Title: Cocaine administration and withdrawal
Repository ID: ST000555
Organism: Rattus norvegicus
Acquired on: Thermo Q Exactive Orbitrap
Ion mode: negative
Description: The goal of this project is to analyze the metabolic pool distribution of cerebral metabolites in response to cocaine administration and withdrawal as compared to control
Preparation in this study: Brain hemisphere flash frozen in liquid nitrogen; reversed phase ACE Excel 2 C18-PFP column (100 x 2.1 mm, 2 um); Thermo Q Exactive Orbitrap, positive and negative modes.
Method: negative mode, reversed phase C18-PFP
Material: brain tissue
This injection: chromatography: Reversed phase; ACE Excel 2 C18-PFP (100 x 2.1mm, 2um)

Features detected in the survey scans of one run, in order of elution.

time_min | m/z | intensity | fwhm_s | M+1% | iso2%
5.58 | 393.1 | 1.8e4 | 3 | - | -
5.58 | 793.4 | 1.8e4 | 3 | - | -
5.58 | 677.5 | 1.5e4 | 5 | - | -
5.58 | 410.3 | 1.4e4 | 4 | - | -
5.58 | 907.5 | 1.4e4 | 3 | - | -
5.58 | 729.8 | 1.4e4 | 5 | - | -
5.58 | 967.2 | 1.4e4 | 3 | - | -
5.58 | 304.5 | 1.3e4 | 2 | - | -
5.58 | 733.6 | 1.3e4 | 4 | - | -
5.58 | 985.8 | 1.1e4 | 11 | - | -
5.58 | 432.1 | 1.1e4 | 1 | - | -
5.58 | 625.0 | 1.1e4 | 3 | - | -
5.58 | 921.0 | 9.6e3 | 5 | - | -
5.58 | 701.7 | 8.5e3 | 4 | - | -
5.58 | 434.3 | 8.1e3 | 3 | - | -
5.59 | 897.4 | 2.6e4 | 9 | - | -
5.59 | 650.8 | 2.5e4 | 3 | - | -
5.59 | 630.7 | 2.5e4 | 3 | - | -
5.59 | 398.3 | 2.2e4 | 1 | - | -
5.59 | 758.7 | 2.1e4 | 3 | - | -
5.59 | 938.4 | 1.9e4 | 4 | - | -
5.59 | 984.1 | 1.4e4 | 2 | - | -
5.59 | 373.1 | 1.4e4 | 4 | - | -
5.59 | 923.4 | 1.4e4 | 1 | - | -
5.59 | 348.4 | 1.3e4 | 3 | - | -
5.59 | 595.3 | 1.3e4 | 3 | - | -
5.59 | 425.4 | 1.2e4 | 3 | - | -
5.59 | 507.4 | 1.0e4 | 5 | - | -
5.59 | 342.9 | 8.3e3 | 3 | - | -
5.59 | 438.7 | 7.3e3 | 4 | - | -
5.59 | 997.2 | 6.4e3 | 5 | - | -
5.59 | 694.5 | 5.8e3 | 6 | - | -
5.59 | 347.4 | 2.9e4 | 9 | - | -
5.59 | 818.9 | 2.0e4 | 5 | - | -
5.59 | 604.9 | 1.5e4 | 3 | - | -
5.59 | 935.2 | 1.5e4 | 2 | - | -
5.59 | 942.2 | 1.5e4 | 4 | - | -
5.59 | 483.3 | 1.5e4 | 3 | - | -
5.59 | 722.9 | 1.4e4 | 3 | - | -
5.59 | 323.2 | 1.3e4 | 4 | - | -
5.59 | 400.9 | 1.1e4 | 3 | - | -
5.59 | 416.2 | 9.7e3 | 4 | - | -
5.59 | 992.6 | 8.7e3 | 3 | - | -
5.59 | 997.9 | 7.5e3 | 3 | - | -
5.59 | 537.4 | 7.3e3 | 8 | - | -
5.59 | 986.4 | 7.2e3 | 3 | - | -
5.60 | 761.7 | 3.8e4 | 2 | - | -
5.60 | 687.6 | 3.4e4 | 1 | - | -
5.60 | 904.5 | 2.9e4 | 4 | - | -
5.60 | 659.7 | 2.9e4 | 22 | - | -
5.60 | 852.4 | 2.6e4 | 3 | 44 | -
5.60 | 353.5 | 2.4e4 | 4 | - | -
5.60 | 843.0 | 2.3e4 | 1 | - | -
5.60 | 731.5 | 1.9e4 | 3 | 74 | -
5.60 | 143.0 | 1.7e4 | 3 | - | -
5.60 | 671.0 | 1.7e4 | 3 | - | -
5.60 | 906.3 | 1.6e4 | 5 | - | -
5.60 | 864.2 | 1.4e4 | 3 | - | -
5.60 | 523.5 | 1.3e4 | 8 | - | -
5.60 | 720.7 | 1.3e4 | 3 | - | -
5.60 | 383.4 | 1.3e4 | 3 | - | -
5.60 | 768.0 | 1.3e4 | 4 | - | -
5.60 | 464.4 | 1.2e4 | 2 | - | -
5.60 | 791.6 | 1.2e4 | 5 | - | -
5.60 | 604.4 | 1.1e4 | 3 | - | -
5.60 | 441.3 | 1.1e4 | 4 | - | -
5.60 | 950.3 | 9.7e3 | 3 | - | -
5.60 | 927.2 | 6.6e3 | 2 | - | -
5.60 | 741.3 | 6.2e3 | 6 | - | -
5.60 | 536.5 | 5.7e3 | 3 | - | -
5.61 | 367.0 | 3.8e4 | 1 | - | -
5.61 | 917.6 | 3.7e4 | 3 | - | -
5.61 | 629.2 | 3.5e4 | 2 | - | -
5.61 | 691.8 | 3.2e4 | 2 | - | -
5.61 | 518.6 | 3.1e4 | 3 | - | -
5.61 | 931.5 | 2.8e4 | 4 | - | -
5.61 | 728.9 | 2.6e4 | 2 | - | -
5.61 | 473.4 | 2.5e4 | 6 | - | -
5.61 | 983.5 | 1.9e4 | 3 | - | -
5.61 | 844.6 | 1.8e4 | 6 | - | -
5.61 | 745.8 | 1.7e4 | 3 | - | -
5.61 | 606.7 | 1.7e4 | 2 | 54 | -
5.61 | 676.1 | 1.7e4 | 3 | - | -
5.61 | 774.5 | 1.6e4 | 7 | - | -
5.61 | 979.3 | 1.5e4 | 2 | - | -
5.61 | 597.5 | 1.4e4 | 9 | - | -
5.61 | 385.2 | 1.4e4 | 2 | - | -
5.61 | 399.2 | 1.4e4 | 3 | - | -
5.61 | 225.1 | 1.3e4 | 4 | - | -
5.61 | 868.3 | 1.2e4 | 3 | - | -
5.61 | 263.2 | 1.1e4 | 3 | - | -
5.61 | 187.1 | 1.1e4 | 2 | - | -
5.61 | 828.5 | 1.1e4 | 6 | - | -
5.61 | 384.2 | 1.0e4 | 4 | - | -
5.61 | 724.6 | 9.0e3 | 7 | - | -
5.61 | 452.4 | 8.7e3 | 4 | - | -
5.61 | 158.2 | 8.6e3 | 8 | - | -
5.61 | 839.7 | 7.9e3 | 4 | - | -
5.61 | 797.0 | 7.5e3 | 5 | - | -
5.61 | 553.3 | 7.5e3 | 3 | - | -
5.61 | 247.2 | 7.1e3 | 4 | - | -
5.61 | 122.0 | 6.8e3 | 3 | - | -
5.61 | 680.6 | 5.9e3 | 3 | - | -
5.62 | 395.4 | 2.4e4 | 2 | - | -
5.62 | 213.2 | 1.7e4 | 2 | - | -
5.62 | 851.4 | 1.6e4 | 12 | - | -
5.62 | 113.0 | 1.5e4 | 2 | - | -
5.62 | 970.9 | 1.4e4 | 5 | - | -
5.62 | 674.8 | 1.3e4 | 4 | - | -
5.62 | 241.3 | 1.2e4 | 8 | - | -
5.62 | 324.2 | 1.1e4 | 2 | - | -
5.62 | 684.1 | 9.4e3 | 2 | - | -
5.62 | 812.8 | 6.8e3 | 3 | - | -
5.62 | 727.8 | 2.6e4 | 4 | - | -
5.62 | 930.0 | 2.3e4 | 2 | 75 | -
5.62 | 910.7 | 2.1e4 | 2 | - | -
5.62 | 631.7 | 2.0e4 | 8 | - | -
5.62 | 914.2 | 2.0e4 | 4 | - | -
5.62 | 577.8 | 1.9e4 | 2 | - | -
5.62 | 882.3 | 1.7e4 | 4 | - | -
5.62 | 417.5 | 1.5e4 | 2 | - | -
5.62 | 944.5 | 1.5e4 | 3 | - | -
5.62 | 806.4 | 1.3e4 | 4 | - | -
5.62 | 954.0 | 1.2e4 | 9 | - | -
5.62 | 757.8 | 1.2e4 | 2 | - | -
5.62 | 801.9 | 1.2e4 | 6 | 45 | -
5.62 | 628.7 | 1.1e4 | 3 | - | -
5.62 | 642.5 | 8.2e3 | 2 | - | -
5.62 | 752.8 | 7.4e3 | 6 | - | -
5.62 | 270.3 | 6.4e3 | 6 | - | -
5.62 | 786.6 | 6.4e3 | 6 | - | -
5.62 | 394.6 | 6.1e3 | 4 | - | -
5.63 | 903.3 | 2.9e4 | 11 | - | -
5.63 | 978.4 | 2.8e4 | 3 | - | -
5.63 | 972.2 | 1.6e4 | 5 | - | -
5.63 | 595.0 | 1.2e4 | 3 | - | -
5.63 | 920.5 | 1.2e4 | 3 | - | -
5.63 | 909.8 | 1.2e4 | 2 | - | -
5.63 | 936.3 | 1.0e4 | 4 | - | -
5.63 | 748.5 | 9.0e3 | 4 | - | -
5.63 | 306.3 | 9.0e3 | 5 | - | -
5.63 | 826.9 | 8.8e3 | 1 | - | -
5.63 | 739.5 | 7.2e3 | 4 | - | -
5.63 | 165.0 | 5.9e3 | 6 | - | -
5.64 | 325.4 | 1.9e4 | 5 | - | -
5.64 | 354.5 | 1.4e4 | 6 | - | -
5.64 | 667.6 | 1.3e4 | 2 | - | -
5.64 | 742.8 | 9.4e3 | 7 | - | -
5.64 | 925.5 | 8.8e3 | 5 | - | -
5.64 | 699.7 | 8.3e3 | 3 | - | -
5.64 | 521.4 | 7.7e3 | 3 | - | -
5.64 | 264.2 | 7.1e3 | 6 | - | -
5.64 | 371.3 | 7.1e3 | 4 | - | -
5.64 | 487.4 | 6.4e3 | 8 | - | -
5.64 | 392.3 | 2.7e4 | 6 | - | -
5.64 | 842.5 | 1.7e4 | 5 | - | -
5.64 | 952.4 | 1.1e4 | 6 | - | -
5.64 | 391.4 | 1.1e4 | 5 | - | -
5.64 | 293.3 | 1.0e4 | 2 | - | -
5.64 | 429.2 | 9.4e3 | 3 | - | -
5.64 | 455.3 | 8.5e3 | 4 | - | -
5.64 | 838.4 | 6.9e3 | 3 | - | -
5.64 | 508.7 | 6.6e3 | 6 | - | -
5.64 | 502.3 | 5.9e3 | 2 | - | -
5.64 | 975.5 | 5.8e3 | 5 | - | -
5.64 | 549.4 | 5.7e3 | 6 | - | -
5.65 | 392.7 | 3.7e4 | 7 | - | -
5.65 | 219.2 | 2.6e4 | 3 | 20 | -
5.65 | 355.1 | 2.2e4 | 3 | 22 | -
5.65 | 958.8 | 2.2e4 | 1 | - | -
5.65 | 275.3 | 2.1e4 | 2 | - | -
5.65 | 978.0 | 1.5e4 | 5 | - | -
5.65 | 731.6 | 1.5e4 | 3 | - | -
5.65 | 944.1 | 1.4e4 | 5 | - | -
5.65 | 784.6 | 1.1e4 | 9 | - | -
5.65 | 257.3 | 9.7e3 | 3 | - | -
5.65 | 715.6 | 9.5e3 | 3 | - | -
5.65 | 744.6 | 8.8e3 | 3 | - | -
5.65 | 276.5 | 8.6e3 | 3 | - | -
5.65 | 563.7 | 8.5e3 | 13 | - | -
5.65 | 482.4 | 8.1e3 | 2 | - | -
5.65 | 289.3 | 7.0e3 | 5 | - | -
5.65 | 704.9 | 6.5e3 | 1 | - | -
5.65 | 271.3 | 5.7e3 | 3 | - | -
5.66 | 726.6 | 3.7e4 | 10 | - | -
5.66 | 896.1 | 3.2e4 | 6 | 65 | -
5.66 | 295.4 | 3.2e4 | 2 | - | -
5.66 | 674.4 | 1.1e4 | 4 | - | -
5.66 | 562.5 | 1.0e4 | 4 | - | -
5.66 | 538.6 | 1.0e4 | 2 | - | -
5.66 | 816.6 | 8.9e3 | 8 | - | -
5.66 | 982.7 | 6.3e3 | 3 | - | -
5.66 | 797.9 | 6.2e3 | 2 | - | -
5.66 | 690.3 | 1.6e4 | 3 | 63 | -
5.66 | 922.0 | 1.5e4 | 6 | - | -
5.66 | 407.3 | 1.3e4 | 3 | - | -
5.66 | 883.2 | 1.3e4 | 4 | - | -
5.66 | 596.7 | 1.2e4 | 3 | - | -
5.66 | 794.8 | 1.1e4 | 2 | - | -
5.66 | 700.6 | 1.1e4 | 4 | - | -
